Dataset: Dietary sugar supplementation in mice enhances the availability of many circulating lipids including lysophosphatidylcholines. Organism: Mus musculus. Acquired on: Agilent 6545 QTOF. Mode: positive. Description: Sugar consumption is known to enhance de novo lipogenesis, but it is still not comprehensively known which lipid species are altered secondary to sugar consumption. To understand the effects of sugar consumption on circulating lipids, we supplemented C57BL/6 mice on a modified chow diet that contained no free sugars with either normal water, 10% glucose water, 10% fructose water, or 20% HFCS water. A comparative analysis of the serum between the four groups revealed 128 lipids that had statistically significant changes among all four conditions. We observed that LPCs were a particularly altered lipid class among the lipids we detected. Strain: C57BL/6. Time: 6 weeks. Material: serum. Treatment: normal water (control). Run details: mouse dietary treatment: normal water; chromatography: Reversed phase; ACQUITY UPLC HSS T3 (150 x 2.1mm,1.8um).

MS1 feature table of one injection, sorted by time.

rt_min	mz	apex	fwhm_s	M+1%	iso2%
1.61	278.2	8.0e2	2	-	-
1.61	616.8	7.2e2	17	-	-
1.61	209.2	6.6e2	3	-	-
1.61	990.7	4.5e2	12	-	-
1.61	216.2	3.9e2	5	-	-
1.61	670.4	3.3e2	5	-	-
1.61	267.2	3.3e2	4	-	-
1.61	223.1	2.9e2	3	-	-
1.62	237.1	9.2e2	6	-	-
1.62	167.2	6.5e2	5	-	-
1.62	158.1	4.9e2	6	-	-
1.62	804.5	4.3e2	15	-	-
1.62	329.2	4.3e2	4	-	-
1.62	255.2	4.1e2	5	-	-
1.62	543.3	4.1e2	6	-	-
1.62	251.1	8.4e2	8	-	-
1.62	345.2	8.4e2	7	-	-
1.62	251.2	6.2e2	7	-	-
1.62	175.1	4.8e2	6	-	-
1.62	264.2	4.1e2	5	-	-
1.62	263.2	3.8e2	3	-	-
1.62	226.2	3.7e2	3	-	-
1.62	212.1	3.6e2	6	-	-
1.62	220.2	3.4e2	3	-	-
1.62	472.3	3.3e2	7	-	-
1.62	484.4	2.7e2	10	-	-
1.62	502.4	2.7e2	3	-	-
1.63	179.1	5.5e2	6	-	-
1.63	760.5	3.8e2	21	-	-
1.63	198.1	3.7e2	5	-	-
1.63	412.9	2.5e2	3	-	-
1.64	278.2	1.0e3	7	-	-
1.64	848.5	3.1e2	7	-	-
1.65	212.2	5.8e2	8	-	-
1.65	323.2	3.7e2	5	-	-
1.65	295.2	3.2e2	7	-	-
1.65	1166.7	3.0e2	8	-	-
1.65	283.2	2.7e2	5	-	-
1.66	192.1	1.2e3	9	-	-
1.66	237.1	3.8e2	3	-	-
